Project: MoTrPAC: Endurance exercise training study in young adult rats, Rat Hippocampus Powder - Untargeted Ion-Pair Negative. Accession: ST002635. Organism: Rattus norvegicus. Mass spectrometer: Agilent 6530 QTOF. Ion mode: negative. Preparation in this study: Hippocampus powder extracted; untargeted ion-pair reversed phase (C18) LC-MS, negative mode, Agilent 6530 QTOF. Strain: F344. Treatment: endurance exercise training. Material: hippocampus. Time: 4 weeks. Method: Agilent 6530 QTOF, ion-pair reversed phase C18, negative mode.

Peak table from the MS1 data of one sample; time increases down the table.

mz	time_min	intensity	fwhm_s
1193.692	16.02	2.3e3	8
1088.653	16.02	1.7e3	6
837.310	16.02	1.1e3	14
897.495	16.02	1.0e3	18
664.381	16.03	4.3e3	10
1108.715	16.03	4.2e3	7
863.573	16.03	2.1e3	8
501.241	16.05	2.8e3	7
752.331	16.05	1.7e3	11
305.249	16.05	1.5e3	10
586.221	16.05	1.5e3	10
948.551	16.05	1.4e3	7
749.359	16.05	1.3e3	7
508.340	16.05	1.1e3	9
112.986	16.05	1.0e3	20
746.385	16.05	9.9e2	8
618.432	16.07	4.3e3	6
811.678	16.07	2.4e3	5
860.599	16.07	2.3e3	7
506.325	16.07	1.8e3	7
589.194	16.07	1.7e3	10
945.574	16.07	1.6e3	5
923.864	16.07	1.4e3	8
700.435	16.07	1.4e3	7
697.461	16.07	1.3e3	5
589.390	16.07	1.2e3	32
812.261	16.07	9.3e2	16
425.187	16.08	3.5e3	7
504.217	16.08	2.7e3	9
437.145	16.08	2.3e3	9
586.530	16.08	1.7e3	7
592.167	16.08	1.1e3	6
826.488	16.08	1.0e3	40
507.191	16.10	2.0e3	11
494.330	16.10	1.5e3	13
1097.217	16.10	1.1e3	13
1051.516	16.10	9.3e2	13
608.393	16.12	2.6e3	10
696.346	16.12	1.4e3	14
866.300	16.15	9.7e2	9
537.489	16.17	4.2e3	6
804.616	16.17	2.9e3	9
641.474	16.17	1.6e3	8
644.450	16.17	1.3e3	6
528.473	16.17	1.2e3	12
669.461	16.17	1.2e3	6
416.242	16.18	3.0e3	6
413.268	16.18	1.9e3	6
463.160	16.18	1.6e3	5
732.451	16.18	1.1e3	7
720.478	16.18	1.1e3	4
402.298	16.18	1.1e3	11
667.490	16.20	3.1e3	5
635.502	16.20	3.1e3	6
670.463	16.20	3.0e3	7
451.204	16.20	2.9e3	8
611.544	16.20	1.7e3	10
533.207	16.20	1.7e3	9
950.884	16.20	1.2e3	8
530.232	16.22	2.0e3	12
904.554	16.22	1.7e3	11
868.064	16.22	1.6e3	43
527.259	16.22	1.5e3	8
931.528	16.23	1.4e3	38
615.209	16.23	1.0e3	8
1124.207	16.25	1.0e3	37
1167.697	16.25	9.8e2	17
1026.198	16.25	9.4e2	5
546.318	16.27	1.4e3	7
949.537	16.27	9.7e2	16
719.248	16.28	2.5e3	9
1059.159	16.28	1.7e3	8
549.293	16.30	3.8e3	8
889.202	16.30	2.8e3	7
804.225	16.30	2.0e3	10
974.179	16.30	1.5e3	10
1144.134	16.30	1.3e3	11
634.270	16.32	2.8e3	7
934.547	16.33	1.2e3	12
835.513	16.33	9.5e2	15
761.590	16.35	9.7e2	10
953.040	16.37	1.8e3	71
444.317	16.37	1.1e3	5
898.507	16.38	1.0e3	56
569.356	16.38	9.8e2	8
491.323	16.40	9.8e2	28
1049.012	16.42	1.0e3	6
890.528	16.42	1.0e3	24
826.489	16.43	1.2e3	25
578.388	16.43	1.1e3	4
443.248	16.43	1.1e3	9
506.246	16.43	1.0e3	8
1082.716	16.43	9.8e2	34
889.521	16.47	1.9e3	15
933.542	16.47	1.3e3	46
410.161	16.47	1.1e3	76
810.492	16.48	1.2e3	59
467.287	16.48	1.2e3	8
913.582	16.50	1.7e3	6
880.517	16.50	1.3e3	19
351.251	16.50	9.8e2	12
861.505	16.52	2.1e3	7
307.264	16.52	1.5e3	7
269.249	16.52	1.3e3	11
1115.501	16.53	2.4e3	9
812.507	16.53	1.0e3	30
1074.508	16.55	1.8e3	9
1094.017	16.55	1.3e3	11
312.173	16.55	9.5e2	14
1083.025	16.57	3.3e3	11
937.577	16.57	1.1e3	10
1157.988	16.57	1.1e3	13
935.554	16.57	9.4e2	16
1136.501	16.58	9.8e2	7
589.389	16.60	1.3e3	14
1104.528	16.60	1.1e3	9
882.517	16.60	1.1e3	17
716.457	16.60	1.0e3	12
459.329	16.62	1.5e3	7
981.604	16.62	1.1e3	10
665.095	16.62	9.5e2	30
961.537	16.63	1.3e3	19
748.484	16.63	1.2e3	15
929.113	16.63	9.7e2	37
852.498	16.63	9.6e2	14
492.320	16.66	1.5e3	25
850.533	16.66	1.1e3	16
572.311	16.66	1.1e3	10
835.513	16.68	1.2e3	15
781.079	16.68	1.0e3	20
737.528	16.68	9.3e2	15
794.580	16.71	2.2e3	14
879.520	16.71	1.4e3	29
889.529	16.71	1.1e3	8
474.979	16.71	1.0e3	39
847.521	16.73	9.5e2	29
907.536	16.75	2.8e3	20
417.322	16.75	2.3e3	9
935.555	16.75	1.2e3	10
847.576	16.75	1.1e3	10
1162.476	16.75	9.5e2	22
904.556	16.76	1.4e3	23
850.538	16.76	1.3e3	6
992.518	16.76	1.2e3	22
544.281	16.78	2.3e3	30
825.599	16.78	1.1e3	45
545.278	16.78	1.1e3	9
880.524	16.80	1.9e3	23
879.513	16.80	1.9e3	10
836.513	16.80	1.4e3	21
418.326	16.80	9.3e2	9
878.559	16.81	1.5e3	32
891.536	16.81	1.4e3	24
887.571	16.83	1.2e3	41
706.554	16.83	1.1e3	5
130.944	16.83	1.1e3	19
878.513	16.85	2.5e3	54
848.525	16.85	1.0e3	19
477.951	16.85	1.0e3	19
762.537	16.86	1.9e3	18
762.565	16.88	2.0e3	12
820.593	16.88	1.6e3	16
929.536	16.88	9.4e2	23
1083.026	16.90	1.7e3	7
1094.012	16.90	1.2e3	8
1063.019	16.90	1.1e3	14
915.530	16.90	1.1e3	23
847.563	16.91	1.2e3	9
794.540	16.93	4.3e3	34
819.593	16.93	3.4e3	39
1019.498	16.93	1.7e3	21
850.532	16.93	1.6e3	18
817.574	16.93	1.4e3	28
852.503	16.93	1.3e3	36
556.983	16.93	1.2e3	10
613.383	16.93	1.1e3	8
1098.483	16.93	1.0e3	15
484.277	16.95	1.6e3	14
928.533	16.95	1.5e3	28
903.466	16.95	1.5e3	7
886.580	16.95	1.4e3	20
1054.228	16.95	1.1e3	7
1018.010	16.96	2.5e3	9
231.942	16.96	1.1e3	7
1039.019	16.96	1.0e3	21
762.580	16.98	2.1e3	33
766.556	16.98	1.6e3	25
1076.501	16.98	1.2e3	43
935.555	16.98	1.0e3	8
963.491	17.00	1.2e3	37
903.965	17.01	1.2e3	9
613.560	17.03	4.2e3	8
535.223	17.03	3.5e3	12
425.276	17.03	3.3e3	13
954.902	17.03	3.0e3	14
1030.877	17.03	2.8e3	14
359.296	17.03	2.2e3	5
759.475	17.03	1.6e3	5
431.226	17.03	1.5e3	11
507.280	17.03	1.4e3	12
1042.840	17.03	1.3e3	8
931.527	17.03	1.3e3	15
830.516	17.03	1.0e3	10
733.542	17.03	1.0e3	5
841.479	17.03	9.8e2	6
1027.911	17.03	9.5e2	6
649.527	17.05	4.3e3	7
895.772	17.05	3.6e3	6
756.500	17.05	2.6e3	6
510.254	17.05	2.3e3	14
753.524	17.05	2.3e3	6
465.176	17.05	2.1e3	6
428.251	17.05	2.1e3	18
538.197	17.05	1.6e3	14
873.774	17.05	1.6e3	6
846.550	17.05	1.4e3	31
611.277	17.05	1.3e3	13
699.228	17.05	9.9e2	8
529.274	17.06	3.9e3	12
1011.858	17.06	3.7e3	14
652.503	17.06	2.5e3	7
617.226	17.06	2.1e3	8
620.202	17.06	1.9e3	9
734.507	17.06	1.5e3	11
731.532	17.06	1.3e3	8
857.541	17.06	1.0e3	12
426.279	17.08	1.6e3	11
508.285	17.08	1.2e3	9
856.552	17.08	1.2e3	16
985.830	17.08	1.1e3	8
1029.873	17.10	3.0e3	15
614.251	17.10	2.3e3	10
1031.877	17.10	1.6e3	15
940.599	17.10	1.2e3	21
937.478	17.11	1.7e3	9
835.526	17.11	1.5e3	9
842.583	17.11	1.2e3	22
889.519	17.13	1.6e3	12
832.538	17.13	1.4e3	10
513.228	17.13	1.1e3	14
947.969	17.15	2.3e3	9
958.965	17.15	1.9e3	12
615.539	17.15	1.8e3	4
572.312	17.15	1.4e3	10
744.609	17.15	1.3e3	14
762.532	17.16	1.9e3	13
734.620	17.16	1.8e3	16
977.912	17.16	1.6e3	11
957.475	17.16	1.4e3	9
1105.037	17.18	3.4e3	10
564.345	17.18	3.2e3	8
1159.000	17.18	3.1e3	12
867.586	17.18	2.8e3	8
394.258	17.18	1.9e3	6
783.548	17.18	1.4e3	21
882.520	17.18	1.0e3	8
836.626	17.18	1.0e3	16
391.284	17.18	1.0e3	11
1180.001	17.20	1.5e3	9
835.539	17.20	1.3e3	8
803.629	17.21	1.3e3	9
938.482	17.21	1.3e3	13
834.648	17.21	1.0e3	34
63.993	17.21	9.7e2	13
740.514	17.21	9.7e2	11
810.501	17.21	9.4e2	12
1137.515	17.23	2.5e3	11
820.611	17.23	2.0e3	17
847.564	17.23	1.1e3	12
1086.037	17.25	1.9e3	10
446.332	17.25	1.4e3	7
1180.504	17.25	1.2e3	12
409.312	17.26	3.7e3	8
1139.015	17.26	1.3e3	10
836.529	17.26	1.1e3	21
312.172	17.26	1.0e3	23
574.002	17.26	9.6e2	19
714.628	17.26	9.4e2	30
725.626	17.28	1.4e3	14
878.563	17.28	1.2e3	14
894.631	17.30	9.8e2	9
472.347	17.31	1.5e3	8
901.591	17.31	1.4e3	25
1076.528	17.33	1.7e3	17
887.576	17.33	1.5e3	26
557.321	17.33	1.0e3	16
819.586	17.35	3.7e3	7
780.516	17.35	1.5e3	5
1048.469	17.35	1.3e3	33
925.565	17.35	1.3e3	21
847.550	17.35	1.2e3	12
854.567	17.35	1.2e3	16
783.559	17.35	1.0e3	11
784.540	17.35	9.7e2	8
850.559	17.36	1.6e3	20
414.330	17.36	1.5e3	18
63.994	17.36	9.6e2	9
759.570	17.38	1.7e3	45
862.569	17.38	1.3e3	21
863.568	17.38	1.3e3	12
1097.543	17.38	9.8e2	10
1077.538	17.38	9.4e2	10
863.626	17.40	1.2e3	22
815.528	17.40	1.1e3	12
941.592	17.40	9.9e2	14
832.558	17.41	1.2e3	10
758.578	17.41	1.1e3	22
954.572	17.41	1.1e3	18
861.628	17.43	1.9e3	21
882.519	17.43	1.3e3	6
879.658	17.43	1.0e3	39
387.027	17.45	1.9e3	4
873.571	17.45	1.9e3	30
707.554	17.45	1.8e3	20
766.551	17.45	1.8e3	21
638.984	17.46	9.4e2	21
